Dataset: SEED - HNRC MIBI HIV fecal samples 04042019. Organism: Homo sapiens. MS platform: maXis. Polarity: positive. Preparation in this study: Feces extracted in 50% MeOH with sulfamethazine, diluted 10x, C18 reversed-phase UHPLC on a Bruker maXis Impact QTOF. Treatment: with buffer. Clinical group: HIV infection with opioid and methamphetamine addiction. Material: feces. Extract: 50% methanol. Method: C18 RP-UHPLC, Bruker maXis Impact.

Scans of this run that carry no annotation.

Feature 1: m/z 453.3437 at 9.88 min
187.0409 = 9999; 188.0431 = 932; 205.0525 = 314; 450.3016 = 1184; 451.3046 = 301; 453.3425 = 1152

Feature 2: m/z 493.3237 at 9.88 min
127.0416 = 134; 139.0752 = 71; 155.0722 = 204; 187.0409 = 3801; 188.0445 = 257; 199.0973 = 124; 205.0532 = 130; 224.0419 = 82; 381.1907 = 112; 453.3430 = 869; 454.3438 = 373; 490.3487 = 183; 491.3348 = 154; 493.3241 = 9999

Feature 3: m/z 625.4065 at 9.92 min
331.9639 = 148; 393.9790 = 262; 413.9880 = 200; 415.9791 = 172; 455.9984 = 234; 476.0051 = 328; 477.9977 = 405; 540.0181 = 1389; 541.0192 = 237; 558.0287 = 416; 569.3952 = 472; 622.0417 = 9999; 623.0447 = 2566; 625.4047 = 4248

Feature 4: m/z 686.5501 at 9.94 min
145.1053 = 2922; 149.1363 = 1318; 199.1530 = 1506; 227.1478 = 1327; 245.1584 = 2218; 309.2643 = 9999; 310.2694 = 2649; 337.2608 = 5654; 338.2621 = 1293; 355.2700 = 8837; 356.2740 = 2418; 412.2942 = 2032; 430.3036 = 4692; 431.3073 = 1462

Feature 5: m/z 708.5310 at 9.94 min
145.1049 = 668; 199.1523 = 363; 227.1490 = 643; 245.1581 = 770; 309.2645 = 3745; 310.2659 = 478; 319.2487 = 497; 337.2606 = 2052; 338.2640 = 370; 355.2708 = 3877; 356.2738 = 646; 412.2932 = 690; 430.3048 = 2115; 708.5325 = 9999

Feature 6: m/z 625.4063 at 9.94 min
331.9630 = 143; 393.9799 = 277; 413.9854 = 231; 415.9796 = 159; 455.9963 = 294; 476.0032 = 260; 478.0014 = 465; 540.0171 = 1174; 541.0183 = 252; 558.0265 = 431; 622.0414 = 9999; 623.0444 = 2575; 625.4055 = 4331

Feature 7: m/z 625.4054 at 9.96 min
289.9508 = 166; 331.9623 = 162; 393.9792 = 431; 413.9861 = 237; 415.9815 = 199; 455.9956 = 299; 476.0052 = 361; 477.9996 = 640; 540.0180 = 1470; 541.0190 = 343; 558.0280 = 440; 622.0414 = 9999; 623.0435 = 2722; 625.4058 = 5068

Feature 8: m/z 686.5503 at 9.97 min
145.1043 = 2055; 227.1471 = 1957; 245.1591 = 1755; 309.2646 = 9999; 310.2673 = 3562; 319.2469 = 1145; 337.2607 = 5434; 338.2643 = 2303; 355.2714 = 8651; 356.2747 = 3054; 412.2933 = 1914; 413.2946 = 1152; 430.3045 = 5307; 431.3062 = 1537

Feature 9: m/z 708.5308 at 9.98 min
145.1049 = 2051; 227.1486 = 1659; 245.1583 = 1813; 309.2645 = 8817; 310.2679 = 2125; 337.2594 = 5786; 355.2713 = 8080; 412.2924 = 2383; 430.3031 = 4570; 436.2888 = 1919; 692.5383 = 2279; 693.5443 = 1623; 705.5350 = 4004; 708.5324 = 9999

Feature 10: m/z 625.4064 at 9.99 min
269.9437 = 148; 331.9606 = 177; 393.9795 = 362; 413.9866 = 265; 415.9824 = 238; 455.9947 = 281; 476.0059 = 287; 478.0007 = 488; 540.0187 = 1250; 541.0214 = 250; 558.0295 = 349; 622.0419 = 9999; 623.0453 = 2729; 625.4064 = 5097

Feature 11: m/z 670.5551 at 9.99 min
149.1347 = 458; 158.0857 = 1444; 175.1524 = 490; 201.1688 = 1512; 215.1837 = 1788; 229.1659 = 644; 243.1815 = 544; 243.2161 = 730; 318.2119 = 996; 321.2642 = 1547; 339.2772 = 2806; 340.2787 = 765; 414.3097 = 9999; 415.3126 = 3335

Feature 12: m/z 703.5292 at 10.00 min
135.1208 = 80; 299.0714 = 155; 341.0211 = 85; 355.0801 = 157; 357.0717 = 82; 415.3080 = 80; 429.0980 = 87; 625.4140 = 107; 670.4994 = 308; 671.4993 = 114; 700.5055 = 472; 701.4352 = 91; 701.5088 = 210; 703.5275 = 9999

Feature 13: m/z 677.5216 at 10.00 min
128.0357 = 217; 348.2601 = 309; 417.2874 = 178; 435.2923 = 1136; 436.2969 = 314; 538.5339 = 175; 572.4847 = 171; 590.4901 = 1124; 591.4924 = 442; 615.5167 = 120; 659.5132 = 377; 660.5087 = 178; 675.5185 = 280; 677.5222 = 9999

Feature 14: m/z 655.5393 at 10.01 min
106.0532 = 3503; 145.0641 = 5727; 163.0766 = 1626; 233.2297 = 1686; 251.2423 = 4260; 280.2690 = 5761; 281.2727 = 1538; 298.2795 = 1647; 308.2649 = 9999; 309.2667 = 1788; 326.2782 = 3291; 357.2854 = 2829; 395.2983 = 4536; 413.3096 = 3496

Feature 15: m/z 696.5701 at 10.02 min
147.1199 = 646; 149.1363 = 594; 158.0863 = 1070; 161.1378 = 539; 201.1681 = 1545; 215.1844 = 1382; 229.1986 = 524; 243.2174 = 556; 321.2653 = 1605; 339.2761 = 3369; 340.2781 = 922; 414.3087 = 9999; 415.3127 = 2834; 669.4945 = 565

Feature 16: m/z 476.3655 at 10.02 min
92.0195 = 625; 95.0877 = 402; 97.0672 = 486; 109.0668 = 531; 109.1033 = 460; 145.1044 = 438; 147.1217 = 381; 187.1527 = 479; 213.1679 = 501; 367.3434 = 746; 385.3551 = 1983; 386.3591 = 892; 474.3517 = 652; 476.3651 = 9999

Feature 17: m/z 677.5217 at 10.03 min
128.0372 = 217; 348.2586 = 187; 355.2769 = 122; 397.2817 = 274; 417.2820 = 142; 435.2913 = 1249; 436.2975 = 231; 538.5327 = 143; 590.4869 = 1010; 591.4934 = 349; 659.5060 = 214; 660.5092 = 123; 675.5226 = 256; 677.5218 = 9999

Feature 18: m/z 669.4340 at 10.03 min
135.1206 = 197; 147.1180 = 208; 158.0854 = 251; 201.1699 = 287; 215.1864 = 209; 243.2154 = 179; 321.2634 = 311; 339.2746 = 507; 373.2422 = 310; 414.3084 = 2290; 415.3126 = 422; 666.6351 = 212; 667.6253 = 193; 669.4323 = 9999

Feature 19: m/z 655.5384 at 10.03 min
106.0518 = 1135; 145.0643 = 2427; 251.2425 = 2685; 255.2378 = 3003; 280.2695 = 3479; 308.2654 = 5620; 309.2666 = 2231; 326.2788 = 2149; 355.2712 = 3664; 356.2760 = 1369; 357.2859 = 9999; 358.2908 = 2546; 395.3019 = 1827; 413.3107 = 2135

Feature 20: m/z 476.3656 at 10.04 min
92.0186 = 582; 95.0890 = 665; 97.0673 = 630; 109.0672 = 989; 109.1024 = 495; 133.1053 = 504; 147.1189 = 552; 201.1672 = 474; 241.2009 = 501; 367.3423 = 1114; 385.3542 = 2029; 386.3567 = 597; 474.3524 = 649; 476.3653 = 9999

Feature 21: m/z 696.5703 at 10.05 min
135.1206 = 983; 158.0853 = 1472; 177.1317 = 830; 201.1701 = 1457; 215.1845 = 1482; 321.2644 = 2339; 339.2739 = 3859; 340.2771 = 1500; 341.2943 = 1096; 414.3092 = 9999; 415.3119 = 3239; 416.3236 = 4375; 417.3253 = 1084; 419.2624 = 4047

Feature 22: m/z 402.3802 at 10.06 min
95.0888 = 728; 107.0878 = 604; 121.1042 = 760; 123.1191 = 466; 133.1053 = 461; 135.1198 = 795; 147.1197 = 1023; 149.1359 = 677; 161.1360 = 1242; 175.1530 = 554; 293.1424 = 475; 369.3587 = 1367; 370.3649 = 547; 402.3807 = 9999

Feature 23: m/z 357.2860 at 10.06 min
105.0710 = 4958; 119.0869 = 5502; 121.1032 = 5292; 133.1055 = 5839; 135.1194 = 8276; 147.1195 = 7773; 159.1202 = 6303; 161.1375 = 4873; 199.1502 = 5463; 211.1506 = 7392; 215.1881 = 8027; 261.1896 = 7729; 355.2856 = 6469; 357.2850 = 9999

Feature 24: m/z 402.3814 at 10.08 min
95.0884 = 766; 109.1036 = 885; 121.1037 = 662; 123.1191 = 470; 133.1067 = 437; 135.1199 = 1094; 147.1201 = 1527; 149.1363 = 878; 161.1366 = 1153; 163.1523 = 548; 175.1519 = 746; 369.3586 = 1543; 370.3604 = 385; 402.3812 = 9999

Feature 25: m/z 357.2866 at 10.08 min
95.0887 = 6357; 105.0733 = 7480; 107.0879 = 6083; 109.1054 = 5698; 119.0884 = 8915; 121.1035 = 6201; 135.1206 = 7826; 145.1050 = 6664; 159.1204 = 7944; 175.1525 = 5620; 215.1846 = 4497; 221.1561 = 5000; 261.1904 = 5698; 357.2896 = 9999

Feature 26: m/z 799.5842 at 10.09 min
233.1962 = 178; 269.2532 = 1649; 270.2553 = 168; 277.2248 = 123; 307.2735 = 133; 308.2766 = 124; 321.2630 = 103; 460.2857 = 175; 732.5344 = 103; 738.5204 = 1052; 739.5225 = 347; 740.5261 = 196; 796.4744 = 126; 799.5847 = 9999

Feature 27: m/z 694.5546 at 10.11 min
158.0851 = 1589; 201.1687 = 1011; 213.1671 = 946; 215.1837 = 1119; 321.2632 = 1180; 323.2812 = 3471; 324.2846 = 895; 339.2759 = 1586; 341.2902 = 4279; 414.3084 = 5727; 416.3246 = 9999; 417.3277 = 3210; 419.2636 = 995; 691.5086 = 1811

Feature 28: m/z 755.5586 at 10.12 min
165.0939 = 74; 255.2175 = 151; 269.2521 = 421; 270.2598 = 77; 277.2197 = 84; 419.2625 = 141; 696.6019 = 353; 697.4915 = 146; 697.6100 = 161; 699.5038 = 173; 700.5097 = 85; 723.5104 = 100; 753.5261 = 111; 755.5595 = 9999

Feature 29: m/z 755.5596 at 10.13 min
233.1937 = 145; 255.2141 = 297; 269.2518 = 738; 270.2544 = 128; 277.2256 = 265; 419.2610 = 263; 678.5883 = 140; 696.5997 = 519; 697.4971 = 300; 697.6120 = 206; 699.5083 = 273; 723.5086 = 248; 753.5397 = 113; 755.5578 = 9999

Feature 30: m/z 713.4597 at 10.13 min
269.2537 = 1648; 270.2555 = 278; 309.2642 = 131; 321.2650 = 240; 337.1713 = 147; 337.2626 = 167; 339.2759 = 276; 357.2859 = 249; 414.3098 = 559; 415.3105 = 114; 454.3053 = 106; 710.5481 = 3242; 711.5345 = 9999; 713.4585 = 9862

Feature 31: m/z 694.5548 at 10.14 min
201.1692 = 1593; 215.1854 = 1914; 269.2538 = 1931; 323.2790 = 4082; 324.2839 = 1059; 339.2745 = 2464; 341.2924 = 4716; 342.2921 = 1351; 414.3102 = 6445; 415.3085 = 1789; 416.3244 = 9999; 417.3269 = 3049; 419.2634 = 1560; 691.5396 = 1855

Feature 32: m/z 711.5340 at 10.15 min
233.1965 = 66; 269.2536 = 371; 270.2581 = 60; 277.2208 = 97; 414.3103 = 147; 454.3029 = 168; 635.5147 = 81; 636.5245 = 52; 709.1757 = 59; 711.5336 = 9999

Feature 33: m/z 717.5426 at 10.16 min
215.1846 = 177; 321.2642 = 161; 339.2722 = 319; 357.2852 = 164; 414.3094 = 910; 415.3129 = 198; 416.3272 = 194; 713.4581 = 282; 713.5399 = 237; 714.4611 = 3420; 714.5405 = 465; 715.4692 = 1338; 715.5443 = 181; 717.5432 = 9999

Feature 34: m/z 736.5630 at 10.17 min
419.2647 = 219; 454.3025 = 375; 477.2960 = 118; 661.5319 = 193; 669.4296 = 137; 697.4930 = 272; 698.4946 = 181; 699.5023 = 221; 718.5507 = 151; 719.5641 = 111; 732.5262 = 107; 733.5309 = 909; 734.5383 = 452; 736.5636 = 9999

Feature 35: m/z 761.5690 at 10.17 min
269.2545 = 174; 277.2242 = 149; 419.2637 = 270; 476.2851 = 570; 699.5033 = 275; 700.4945 = 156; 723.5045 = 332; 724.4985 = 218; 743.5842 = 169; 757.4944 = 283; 758.4897 = 4946; 758.5452 = 9037; 759.5458 = 6010; 761.5679 = 9999

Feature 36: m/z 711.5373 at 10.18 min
158.0851 = 124; 215.1846 = 124; 269.2522 = 710; 277.2194 = 211; 321.2631 = 222; 339.2767 = 320; 414.3078 = 1107; 415.3122 = 197; 454.3051 = 236; 635.5093 = 121; 708.1840 = 114; 709.1921 = 122; 709.5450 = 137; 711.5347 = 9999

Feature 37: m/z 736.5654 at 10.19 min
419.2618 = 109; 454.3009 = 331; 455.3040 = 85; 476.2885 = 115; 661.5308 = 154; 662.5365 = 126; 669.4263 = 173; 697.4984 = 135; 699.5034 = 117; 718.5508 = 267; 719.5517 = 99; 733.5287 = 778; 734.5356 = 366; 736.5632 = 9999

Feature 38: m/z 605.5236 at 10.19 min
89.0624 = 97; 133.0911 = 110; 147.0874 = 108; 233.1958 = 115; 277.2206 = 129; 321.2467 = 1478; 322.2528 = 224; 323.2624 = 3252; 324.2680 = 618; 587.5069 = 146; 602.5383 = 113; 603.4551 = 503; 603.5084 = 2607; 605.5240 = 9999

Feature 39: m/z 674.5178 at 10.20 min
322.2718 = 173; 375.2561 = 836; 376.2429 = 146; 377.2739 = 793; 414.3063 = 272; 415.3151 = 337; 419.2903 = 199; 670.4404 = 219; 671.4415 = 1737; 672.4518 = 477; 672.5456 = 158; 674.5181 = 9999

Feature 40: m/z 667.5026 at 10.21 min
158.0858 = 56; 161.1378 = 57; 165.0951 = 58; 269.2525 = 207; 277.2240 = 69; 339.2762 = 78; 345.2498 = 77; 375.2555 = 103; 414.3091 = 159; 415.3062 = 57; 555.3790 = 76; 664.6138 = 125; 665.6129 = 170; 667.5038 = 9999

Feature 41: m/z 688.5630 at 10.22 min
135.1188 = 444; 158.0867 = 665; 161.1372 = 551; 201.1671 = 507; 211.1530 = 536; 215.1830 = 1115; 229.1628 = 672; 229.1993 = 550; 304.1975 = 521; 321.2640 = 1328; 339.2755 = 3220; 340.2768 = 1088; 414.3078 = 9999; 415.3117 = 3127

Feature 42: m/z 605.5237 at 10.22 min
165.0931 = 82; 233.1947 = 57; 321.2465 = 1093; 322.2506 = 182; 323.2626 = 3977; 324.2671 = 572; 325.2217 = 66; 325.2719 = 150; 587.5074 = 163; 588.5170 = 97; 602.3424 = 65; 602.5336 = 130; 603.5066 = 1528; 605.5225 = 9999

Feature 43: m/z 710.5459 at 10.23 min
149.1365 = 434; 158.0856 = 608; 201.1686 = 402; 215.1839 = 930; 229.1644 = 560; 243.1776 = 408; 243.2159 = 367; 304.1966 = 364; 321.2632 = 1120; 339.2746 = 2895; 340.2799 = 379; 414.3086 = 8305; 415.3115 = 1055; 710.5456 = 9999

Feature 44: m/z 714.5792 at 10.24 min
135.1195 = 601; 158.0843 = 1006; 161.1360 = 589; 211.1515 = 720; 215.1836 = 1205; 229.1626 = 928; 321.2638 = 1533; 339.2744 = 3642; 340.2787 = 1066; 414.3073 = 9999; 415.3108 = 3217; 416.3138 = 572; 711.5463 = 2237; 712.5436 = 856

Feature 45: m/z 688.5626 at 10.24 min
135.1203 = 496; 158.0854 = 1018; 201.1682 = 627; 211.1510 = 738; 215.1836 = 1230; 229.1631 = 876; 229.2003 = 525; 243.1798 = 539; 304.1935 = 538; 321.2627 = 1247; 339.2736 = 3210; 340.2760 = 976; 414.3080 = 9999; 415.3094 = 2832

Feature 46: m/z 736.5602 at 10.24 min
454.3039 = 327; 455.3025 = 69; 661.5287 = 176; 662.5300 = 59; 718.5441 = 129; 719.5555 = 58; 733.5250 = 276; 734.5360 = 112; 736.5607 = 9999

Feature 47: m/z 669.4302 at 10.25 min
149.1377 = 103; 201.1654 = 95; 215.1824 = 134; 269.2527 = 468; 321.2624 = 119; 339.2763 = 135; 375.2566 = 207; 377.2712 = 412; 414.3054 = 391; 629.3932 = 89; 666.6301 = 192; 667.5034 = 2607; 667.6310 = 204; 669.4306 = 9999

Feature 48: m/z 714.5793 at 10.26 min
158.0845 = 1136; 161.1361 = 582; 201.1680 = 798; 203.1476 = 582; 211.1525 = 776; 215.1836 = 1261; 229.1618 = 765; 304.1983 = 676; 321.2638 = 1666; 339.2751 = 3818; 340.2784 = 1236; 414.3080 = 9999; 415.3107 = 3208; 711.5472 = 2092

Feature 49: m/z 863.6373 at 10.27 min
283.2682 = 256; 284.2712 = 190; 859.6441 = 100; 860.6429 = 186; 861.6536 = 57; 863.6373 = 9999

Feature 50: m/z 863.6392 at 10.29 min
233.1929 = 55; 277.2189 = 50; 283.2678 = 228; 284.2728 = 109; 859.6448 = 125; 860.6464 = 184; 863.6381 = 9999

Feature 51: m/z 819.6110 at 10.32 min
283.2694 = 179; 284.2734 = 181; 816.6199 = 104; 817.6279 = 51; 819.6110 = 9999

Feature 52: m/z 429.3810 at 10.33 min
135.0828 = 587; 136.0904 = 457; 149.0991 = 503; 163.1143 = 630; 164.0865 = 2453; 165.0947 = 9999; 166.0965 = 1130; 177.0936 = 1090; 191.1141 = 920; 203.1128 = 464; 205.1277 = 1404; 275.2063 = 440; 427.3124 = 1144; 429.3821 = 627

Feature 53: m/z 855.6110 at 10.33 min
121.1059 = 93; 277.2197 = 115; 283.2700 = 1049; 284.2731 = 114; 303.2750 = 99; 304.2765 = 115; 356.0780 = 94; 362.0393 = 104; 493.2699 = 199; 493.3228 = 3305; 494.3259 = 1075; 495.3282 = 142; 852.6107 = 133; 855.6111 = 9999

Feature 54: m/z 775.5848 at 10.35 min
283.2667 = 116; 284.2732 = 99; 772.5992 = 55; 775.5843 = 9999

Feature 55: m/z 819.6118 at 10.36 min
283.2704 = 172; 284.2751 = 114; 309.2825 = 130; 651.5070 = 84; 653.5240 = 108; 677.5265 = 216; 678.5411 = 102; 699.5058 = 203; 700.5102 = 160; 815.6085 = 150; 816.4008 = 71; 816.6130 = 186; 817.6210 = 84; 819.6112 = 9999

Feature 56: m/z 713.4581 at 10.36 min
201.1702 = 94; 215.1842 = 103; 339.2738 = 171; 414.3090 = 589; 415.3220 = 118; 419.2632 = 258; 458.2733 = 332; 459.2777 = 107; 675.5076 = 156; 676.5131 = 147; 710.5462 = 161; 711.4437 = 96; 711.5544 = 200; 713.4574 = 9999

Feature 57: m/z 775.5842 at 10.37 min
283.2701 = 117; 284.2719 = 102; 772.5908 = 112; 773.5970 = 56; 775.5844 = 9999

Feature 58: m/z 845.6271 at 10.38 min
309.2870 = 179; 310.2863 = 127; 677.5249 = 404; 678.5289 = 268; 679.5353 = 136; 681.5564 = 171; 682.5538 = 109; 775.4319 = 51; 777.4304 = 52; 845.6281 = 9999

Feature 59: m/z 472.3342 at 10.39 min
81.0726 = 115; 92.0199 = 256; 97.0685 = 106; 109.0684 = 234; 181.0349 = 104; 187.1514 = 80; 208.0470 = 2479; 209.0533 = 705; 210.0431 = 154; 264.1124 = 156; 367.3412 = 152; 385.3559 = 125; 386.3553 = 108; 472.3340 = 9999

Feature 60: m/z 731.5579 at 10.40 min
419.2640 = 128; 731.5575 = 9999

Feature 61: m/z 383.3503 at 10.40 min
174.1190 = 224; 186.1198 = 331; 187.1273 = 6064; 188.1297 = 790; 199.1281 = 250; 200.1355 = 314; 201.1382 = 62; 213.1435 = 376; 214.1444 = 119; 355.3171 = 63; 368.3244 = 743; 369.3286 = 159; 381.3307 = 67; 383.3502 = 9999

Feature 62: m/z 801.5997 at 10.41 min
309.2839 = 110; 310.2875 = 105; 419.2648 = 57; 740.5281 = 51; 801.6005 = 9999

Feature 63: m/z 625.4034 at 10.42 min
269.9421 = 117; 331.9593 = 136; 349.9722 = 124; 393.9801 = 279; 413.9857 = 212; 415.9812 = 249; 455.9969 = 240; 476.0061 = 319; 477.9984 = 491; 540.0172 = 1236; 558.0268 = 383; 622.0408 = 9999; 623.0433 = 2678; 625.4041 = 9643

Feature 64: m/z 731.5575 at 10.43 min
284.2720 = 66; 419.2632 = 95; 728.5626 = 125; 731.5573 = 9999

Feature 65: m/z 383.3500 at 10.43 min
172.1043 = 94; 173.1127 = 364; 174.1198 = 400; 186.1202 = 523; 187.1269 = 5112; 188.1315 = 484; 199.1255 = 153; 200.1357 = 209; 201.1457 = 76; 213.1441 = 312; 214.1463 = 120; 368.3255 = 547; 369.3301 = 71; 383.3492 = 9999

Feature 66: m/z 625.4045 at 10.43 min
289.9500 = 151; 393.9771 = 317; 413.9859 = 147; 415.9808 = 165; 455.9969 = 269; 476.0029 = 179; 477.9996 = 394; 479.0026 = 140; 540.0173 = 1137; 541.0193 = 220; 558.0282 = 367; 622.0400 = 9999; 623.0432 = 2374; 625.4044 = 7734

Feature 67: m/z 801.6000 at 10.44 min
309.2842 = 149; 310.2887 = 86; 740.5336 = 249; 741.5443 = 112; 742.5375 = 53; 801.6010 = 9999

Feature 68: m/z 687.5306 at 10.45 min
687.5302 = 9999

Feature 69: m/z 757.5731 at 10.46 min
309.2842 = 73; 310.2888 = 56; 416.3270 = 73; 419.2624 = 66; 757.5733 = 9999

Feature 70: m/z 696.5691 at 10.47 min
76.0416 = 482; 135.1199 = 496; 158.0851 = 506; 163.1525 = 551; 177.1315 = 422; 213.1688 = 414; 252.1652 = 442; 323.2802 = 3659; 324.2832 = 1086; 341.2906 = 4470; 342.2946 = 1575; 416.3236 = 9999; 417.3270 = 3110; 418.3315 = 539

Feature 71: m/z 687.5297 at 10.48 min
684.5370 = 84; 687.5292 = 9999

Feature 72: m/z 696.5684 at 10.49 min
76.0415 = 420; 135.1197 = 568; 149.1345 = 597; 158.0847 = 475; 189.1674 = 492; 213.1690 = 478; 252.1642 = 417; 323.2793 = 3723; 324.2830 = 857; 341.2902 = 4751; 342.2943 = 1162; 416.3236 = 9999; 417.3257 = 2978; 418.3318 = 410

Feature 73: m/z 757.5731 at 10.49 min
309.2872 = 102; 339.1687 = 62; 416.3222 = 96; 419.2636 = 109; 699.5115 = 251; 700.5040 = 79; 701.5225 = 112; 754.6152 = 74; 757.5715 = 9999

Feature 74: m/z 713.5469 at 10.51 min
309.2619 = 68; 355.2689 = 70; 713.5460 = 9999

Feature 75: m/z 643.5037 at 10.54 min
358.2929 = 51; 531.3751 = 92; 643.5043 = 9999

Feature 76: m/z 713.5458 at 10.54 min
309.2635 = 55; 355.2731 = 98; 710.1648 = 61; 713.5477 = 9999

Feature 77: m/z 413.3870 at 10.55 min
97.0675 = 4292; 109.0676 = 9999; 121.1046 = 2749; 135.1212 = 2450; 149.1356 = 1395; 159.1207 = 1615; 161.1350 = 1933; 177.1682 = 1133; 191.1464 = 1742; 213.1721 = 1246; 215.1838 = 1189; 323.2818 = 1671; 341.2925 = 1274; 413.3867 = 5253

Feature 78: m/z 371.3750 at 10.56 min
81.0726 = 3420; 93.0716 = 1764; 95.0879 = 9999; 107.0899 = 2661; 109.1037 = 9159; 121.1045 = 4521; 123.1199 = 3547; 135.1207 = 6381; 137.1351 = 1561; 149.1357 = 7006; 163.1516 = 4245; 177.1667 = 2062; 189.1688 = 1893; 191.1836 = 2213

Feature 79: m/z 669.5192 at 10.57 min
669.4313 = 3757; 669.5190 = 9999

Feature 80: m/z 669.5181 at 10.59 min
666.6329 = 54; 669.5183 = 9999

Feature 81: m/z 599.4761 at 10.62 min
309.2635 = 122; 355.2677 = 59; 361.2449 = 50; 487.3472 = 80; 597.5170 = 116; 599.4761 = 9999

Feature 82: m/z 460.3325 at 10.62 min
194.0311 = 1328; 195.0374 = 471; 196.0329 = 102; 458.3606 = 65; 460.3339 = 9999

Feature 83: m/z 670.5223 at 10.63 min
375.2610 = 445; 667.6223 = 225; 668.6324 = 202; 670.5222 = 9999

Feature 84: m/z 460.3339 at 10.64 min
194.0312 = 1588; 195.0379 = 889; 196.0366 = 105; 460.3331 = 9999

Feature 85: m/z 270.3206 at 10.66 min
186.2250 = 2788; 187.2304 = 515; 254.2553 = 1109; 270.3201 = 9999

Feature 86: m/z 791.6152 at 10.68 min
187.0395 = 538; 188.0452 = 156; 537.3538 = 97; 538.3453 = 70; 624.5538 = 92; 713.4608 = 99; 787.6119 = 51; 788.6224 = 310; 789.6279 = 138; 791.6140 = 9999

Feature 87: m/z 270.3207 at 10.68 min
184.2084 = 490; 186.2270 = 2966; 254.2514 = 692; 268.2134 = 445; 270.3203 = 9999

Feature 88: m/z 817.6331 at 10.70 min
535.2814 = 88; 536.2928 = 54; 537.3484 = 107; 760.5588 = 172; 761.5617 = 117; 814.5968 = 156; 815.6177 = 76; 817.6316 = 9999

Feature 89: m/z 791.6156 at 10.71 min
187.0405 = 1194; 188.0412 = 193; 197.0876 = 157; 277.2145 = 186; 361.2513 = 140; 537.3471 = 134; 624.5612 = 272; 713.4503 = 249; 728.5276 = 165; 787.6230 = 165; 788.6196 = 720; 789.6165 = 782; 791.6131 = 9999

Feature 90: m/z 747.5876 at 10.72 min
493.3222 = 253; 669.4309 = 93; 701.5257 = 72; 744.5409 = 58; 745.5704 = 115; 747.5883 = 9999

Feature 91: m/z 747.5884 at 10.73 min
189.0981 = 62; 493.3219 = 214; 701.5179 = 87; 702.5250 = 63; 744.5419 = 67; 745.5649 = 80; 747.5882 = 9999
